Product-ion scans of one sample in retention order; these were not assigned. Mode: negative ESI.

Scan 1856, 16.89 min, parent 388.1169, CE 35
strong (>30%): 342.103

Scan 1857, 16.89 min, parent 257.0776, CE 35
strong (>30%): 127.968

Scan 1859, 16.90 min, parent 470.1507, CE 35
strong (>30%): 341.214 342.186 425.051
medium (5-30%): 336.983 366.947 387.101
weak (<5%): 308.080 338.926 373.390

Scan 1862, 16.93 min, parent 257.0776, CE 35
strong (>30%): 127.935

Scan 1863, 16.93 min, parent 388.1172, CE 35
strong (>30%): 342.279
medium (5-30%): 341.407
weak (<5%): 259.162

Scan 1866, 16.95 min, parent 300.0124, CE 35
strong (>30%): 132.997
medium (5-30%): 114.956
weak (<5%): 240.053

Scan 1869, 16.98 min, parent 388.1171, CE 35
strong (>30%): 342.201
medium (5-30%): 341.341
weak (<5%): 259.004

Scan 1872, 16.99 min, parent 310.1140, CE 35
strong (>30%): 127.945
weak (<5%): 180.998 183.996 264.109 266.032 292.137

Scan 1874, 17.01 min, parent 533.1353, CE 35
strong (>30%): 266.852 340.786 496.925 516.067
medium (5-30%): 191.212 297.337 366.362 404.389 468.801 490.159

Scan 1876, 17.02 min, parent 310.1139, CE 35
strong (>30%): 128.003
weak (<5%): 183.974 264.065 266.002 292.128

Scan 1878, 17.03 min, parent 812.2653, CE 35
strong (>30%): 433.713 679.434 683.073 707.926 721.636
medium (5-30%): 470.272

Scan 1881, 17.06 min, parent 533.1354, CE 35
strong (>30%): 191.097 354.016 427.323 429.359 470.922 488.929 513.136
medium (5-30%): 190.136

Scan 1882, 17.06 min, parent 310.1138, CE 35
strong (>30%): 128.026
medium (5-30%): 266.169
weak (<5%): 181.106 184.011 265.201 292.024

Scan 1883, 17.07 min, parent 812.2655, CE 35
strong (>30%): 469.864 721.820 768.700

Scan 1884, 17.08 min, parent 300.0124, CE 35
strong (>30%): 132.982
medium (5-30%): 115.063
weak (<5%): 240.083 255.882 282.128

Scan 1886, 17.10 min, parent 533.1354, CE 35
strong (>30%): 191.037 435.255 444.800 486.540 514.961
medium (5-30%): 390.208

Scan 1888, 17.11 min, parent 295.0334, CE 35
strong (>30%): 128.036

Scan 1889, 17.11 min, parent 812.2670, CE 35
strong (>30%): 666.112
medium (5-30%): 619.818 775.838

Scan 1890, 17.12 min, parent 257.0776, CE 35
strong (>30%): 127.936 128.949
medium (5-30%): 211.938 240.111
weak (<5%): 169.953

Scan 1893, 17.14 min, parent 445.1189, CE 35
strong (>30%): 316.105 426.972
medium (5-30%): 236.974 311.097 312.921 322.827 340.983 349.027 350.198 355.073 385.104 425.012
weak (<5%): 191.064 314.038

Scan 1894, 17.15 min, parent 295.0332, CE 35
strong (>30%): 127.971

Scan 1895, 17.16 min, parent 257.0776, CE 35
strong (>30%): 127.974 129.003
medium (5-30%): 212.082 240.111

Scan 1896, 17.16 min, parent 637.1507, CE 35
strong (>30%): 295.048
medium (5-30%): 445.171 593.026
weak (<5%): 458.951 469.398 503.086 509.243 528.225 539.456 618.876

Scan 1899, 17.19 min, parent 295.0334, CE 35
strong (>30%): 128.023

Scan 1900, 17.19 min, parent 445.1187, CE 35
strong (>30%): 316.078 380.998 427.029
medium (5-30%): 277.833 311.217 312.362 313.061 341.149 354.979
weak (<5%): 244.849 256.059 349.307 363.216 365.404

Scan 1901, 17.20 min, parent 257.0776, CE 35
strong (>30%): 128.021 129.042
medium (5-30%): 212.098 240.086

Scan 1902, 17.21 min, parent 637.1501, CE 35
strong (>30%): 295.089
medium (5-30%): 444.799 507.612
weak (<5%): 523.121 593.664

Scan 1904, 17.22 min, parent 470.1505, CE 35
strong (>30%): 341.250

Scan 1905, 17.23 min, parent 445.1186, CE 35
strong (>30%): 316.085 341.051 427.049
medium (5-30%): 327.102 349.192 355.047 383.134
weak (<5%): 240.111 276.048 399.356 401.281 408.688

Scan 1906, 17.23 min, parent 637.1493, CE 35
strong (>30%): 294.997
medium (5-30%): 494.759
weak (<5%): 442.939 445.032 466.524 468.900 619.293

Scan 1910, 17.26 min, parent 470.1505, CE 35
strong (>30%): 341.104

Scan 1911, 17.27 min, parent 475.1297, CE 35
strong (>30%): 341.147 456.946
medium (5-30%): 191.019 285.076 327.799 371.168 385.203 386.066 412.966 414.407 429.973 431.153 455.077 457.950

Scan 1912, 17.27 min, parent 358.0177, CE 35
strong (>30%): 191.069
medium (5-30%): 312.147
weak (<5%): 110.963 229.149 314.032

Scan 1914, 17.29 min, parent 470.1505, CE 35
strong (>30%): 341.159 342.225 343.131
weak (<5%): 305.976 387.909

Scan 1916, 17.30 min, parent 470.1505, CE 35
strong (>30%): 341.179
weak (<5%): 178.925

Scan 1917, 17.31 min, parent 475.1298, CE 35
strong (>30%): 133.040 262.185 299.191 371.026 385.177 431.192 457.006
medium (5-30%): 332.028 341.214 346.171 386.180 413.202 442.362 455.327

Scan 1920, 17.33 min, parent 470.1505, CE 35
strong (>30%): 341.240 342.185 343.139
weak (<5%): 304.971 311.374

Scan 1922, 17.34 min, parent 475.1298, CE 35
strong (>30%): 385.199 456.853
medium (5-30%): 236.912 260.961 328.115 341.143 344.197 345.687 348.105 371.206 389.147 413.299 440.141
weak (<5%): 412.659

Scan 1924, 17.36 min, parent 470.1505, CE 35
strong (>30%): 341.161 342.131 343.215
medium (5-30%): 454.102
weak (<5%): 180.858 309.088 325.949 384.183

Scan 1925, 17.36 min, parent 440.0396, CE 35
strong (>30%): 310.998

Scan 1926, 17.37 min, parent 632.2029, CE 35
strong (>30%): 503.322
weak (<5%): 502.256

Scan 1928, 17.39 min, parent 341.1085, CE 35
strong (>30%): 113.016 178.953 295.134
medium (5-30%): 119.008 143.053 161.070 236.986 251.022 268.768 297.108 323.144
weak (<5%): 268.010 312.901

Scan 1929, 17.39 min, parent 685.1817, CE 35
strong (>30%): 625.173 667.177
medium (5-30%): 345.013 521.229 581.324
weak (<5%): 303.091 343.110 539.145 599.107

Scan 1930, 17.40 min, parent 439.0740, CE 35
strong (>30%): 310.994

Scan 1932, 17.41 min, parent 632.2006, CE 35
strong (>30%): 503.232
medium (5-30%): 502.419

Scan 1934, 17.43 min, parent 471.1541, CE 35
strong (>30%): 341.175
medium (5-30%): 342.262

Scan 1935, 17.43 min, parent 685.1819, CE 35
strong (>30%): 667.186
medium (5-30%): 303.102 321.169 363.191 497.038 521.108 539.149 556.124 581.160 625.297
weak (<5%): 217.039 342.756 343.369 423.146

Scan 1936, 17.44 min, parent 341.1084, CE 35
strong (>30%): 178.950 295.008
medium (5-30%): 100.924 112.939 118.886 143.006 160.905 297.211 323.010
weak (<5%): 130.935 148.862 211.799 324.053

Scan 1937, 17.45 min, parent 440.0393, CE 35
strong (>30%): 311.039
medium (5-30%): 310.123

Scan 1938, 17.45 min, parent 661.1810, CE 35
strong (>30%): 471.331 629.222
medium (5-30%): 453.172 513.314 585.130 601.191 619.513 643.366
weak (<5%): 381.339 429.399 435.374 495.500 507.207 567.222

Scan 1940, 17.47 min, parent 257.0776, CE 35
strong (>30%): 127.930

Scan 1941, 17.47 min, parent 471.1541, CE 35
strong (>30%): 341.130
medium (5-30%): 342.246

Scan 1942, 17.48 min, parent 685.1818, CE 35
strong (>30%): 625.221 667.256
medium (5-30%): 321.051 345.161 521.213 538.877 581.247
weak (<5%): 303.231 343.007 568.996 643.058

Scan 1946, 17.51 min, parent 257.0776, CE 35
strong (>30%): 127.965

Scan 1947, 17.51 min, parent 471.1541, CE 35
strong (>30%): 341.180
medium (5-30%): 342.112

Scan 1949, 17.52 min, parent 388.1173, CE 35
strong (>30%): 342.167
medium (5-30%): 341.271
weak (<5%): 258.947

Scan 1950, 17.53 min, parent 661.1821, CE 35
strong (>30%): 471.212 585.253 629.313
medium (5-30%): 411.273 453.077 495.271 513.274 567.219 587.476 601.289 611.427 619.295 643.184
weak (<5%): 457.502

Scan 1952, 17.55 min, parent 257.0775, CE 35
strong (>30%): 127.936

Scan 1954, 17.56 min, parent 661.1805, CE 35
strong (>30%): 471.220 585.250 629.303
medium (5-30%): 316.919 403.161 411.221 513.198 532.163 567.243 601.405 619.453 643.225
weak (<5%): 393.064 435.232

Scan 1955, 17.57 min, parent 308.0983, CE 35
strong (>30%): 128.023
medium (5-30%): 264.121
weak (<5%): 179.105

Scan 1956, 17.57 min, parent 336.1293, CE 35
strong (>30%): 128.000
medium (5-30%): 156.131 232.106 277.047 290.069 292.183
weak (<5%): 145.071 192.184 244.039 245.878 275.964 318.141

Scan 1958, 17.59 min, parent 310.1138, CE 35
strong (>30%): 127.948
medium (5-30%): 183.883 266.011
weak (<5%): 199.971 265.086

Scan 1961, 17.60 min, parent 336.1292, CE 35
strong (>30%): 128.065 290.057
medium (5-30%): 112.904 171.950 207.026 237.841 243.869 247.981 294.031 308.355 318.032
weak (<5%): 132.936 209.014 250.182

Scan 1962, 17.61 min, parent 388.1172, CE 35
strong (>30%): 342.227
medium (5-30%): 341.316
weak (<5%): 220.985 258.967

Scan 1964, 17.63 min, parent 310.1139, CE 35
strong (>30%): 127.960
medium (5-30%): 183.972 266.089
weak (<5%): 265.094

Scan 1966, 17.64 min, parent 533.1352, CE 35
strong (>30%): 404.150 431.098 446.045 497.151

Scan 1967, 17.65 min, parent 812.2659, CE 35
strong (>30%): 682.898 765.823 792.161
medium (5-30%): 366.085 391.945 452.063 527.338 646.064 680.170 794.324

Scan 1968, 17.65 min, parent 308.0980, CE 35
strong (>30%): 127.947
weak (<5%): 179.035 264.075 290.155

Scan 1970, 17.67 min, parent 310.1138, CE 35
strong (>30%): 127.917
medium (5-30%): 183.901 266.111
weak (<5%): 181.082 265.222

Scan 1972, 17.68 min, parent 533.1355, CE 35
strong (>30%): 190.939 352.104 365.875 401.172 403.949 416.970 487.036 489.289
medium (5-30%): 303.206 357.224 369.234 473.344

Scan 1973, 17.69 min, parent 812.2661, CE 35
strong (>30%): 349.025 434.121 575.702 620.026 645.355 699.831 714.127
medium (5-30%): 677.966

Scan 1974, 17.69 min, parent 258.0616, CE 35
strong (>30%): 127.936 128.929
medium (5-30%): 212.027 240.052
weak (<5%): 196.036

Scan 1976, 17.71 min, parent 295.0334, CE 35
strong (>30%): 127.934

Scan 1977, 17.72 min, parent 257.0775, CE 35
strong (>30%): 127.976 129.015
medium (5-30%): 212.023 240.133
weak (<5%): 167.903

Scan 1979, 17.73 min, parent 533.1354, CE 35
strong (>30%): 342.929 429.235 446.951 489.081
medium (5-30%): 180.002 339.982 350.907 385.250 423.191 445.350 490.107 515.032

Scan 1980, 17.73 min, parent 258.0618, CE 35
strong (>30%): 127.953 128.934
medium (5-30%): 212.054 239.999

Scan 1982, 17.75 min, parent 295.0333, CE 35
strong (>30%): 128.042

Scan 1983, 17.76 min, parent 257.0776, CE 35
strong (>30%): 127.975 128.980
medium (5-30%): 212.012 239.982

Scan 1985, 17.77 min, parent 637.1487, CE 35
strong (>30%): 295.130
medium (5-30%): 445.296
weak (<5%): 340.275 378.966 531.094 547.213

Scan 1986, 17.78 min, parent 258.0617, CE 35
strong (>30%): 127.923 128.948
medium (5-30%): 212.024 240.039
weak (<5%): 195.881 213.868

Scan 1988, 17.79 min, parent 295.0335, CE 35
strong (>30%): 127.950

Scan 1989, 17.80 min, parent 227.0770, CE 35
strong (>30%): 181.095

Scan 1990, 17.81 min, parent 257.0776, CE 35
strong (>30%): 127.970 128.954
medium (5-30%): 211.890 240.123

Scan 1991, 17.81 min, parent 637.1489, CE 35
strong (>30%): 295.109
medium (5-30%): 427.077
weak (<5%): 402.104 411.131 445.177 493.188 571.258 574.826 592.995

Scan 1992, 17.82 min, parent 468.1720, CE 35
strong (>30%): 339.239
medium (5-30%): 207.077 301.112 337.950 378.154 381.968 425.146 430.120 449.076 450.167
weak (<5%): 191.070 422.039 422.696 424.091

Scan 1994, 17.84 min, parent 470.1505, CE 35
strong (>30%): 341.197

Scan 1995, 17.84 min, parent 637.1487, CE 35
strong (>30%): 295.049
medium (5-30%): 508.204 618.237
weak (<5%): 445.221

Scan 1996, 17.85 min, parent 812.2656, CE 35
strong (>30%): 364.141 470.221 532.947 652.728 682.974
medium (5-30%): 352.868 414.040 451.550

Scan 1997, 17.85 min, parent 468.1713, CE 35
strong (>30%): 339.174
medium (5-30%): 233.223 286.930 300.154 300.980 338.001 353.088 357.754 362.128 395.896 422.151 423.939
weak (<5%): 380.277 432.293

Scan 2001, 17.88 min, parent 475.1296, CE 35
strong (>30%): 385.293 456.971
medium (5-30%): 239.987 270.045 299.157 329.173 341.207 343.121 344.920 346.160 386.914 394.811 431.104 456.320

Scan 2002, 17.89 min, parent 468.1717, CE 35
strong (>30%): 338.357 339.201
medium (5-30%): 286.298 319.931 321.167 375.900 381.769 383.118 423.723 450.257
weak (<5%): 281.116 295.307 384.225 424.443

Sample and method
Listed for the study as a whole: Petroselinum crispum, blank sample
MS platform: LTQ-FT (Thermo Fisher Scientific)
This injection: organism: Petroselinum crispum; treatment: cultivation shelf grown; cultivar: Paramount; tissue: root
Dataset: LC-MS analysis of parsley
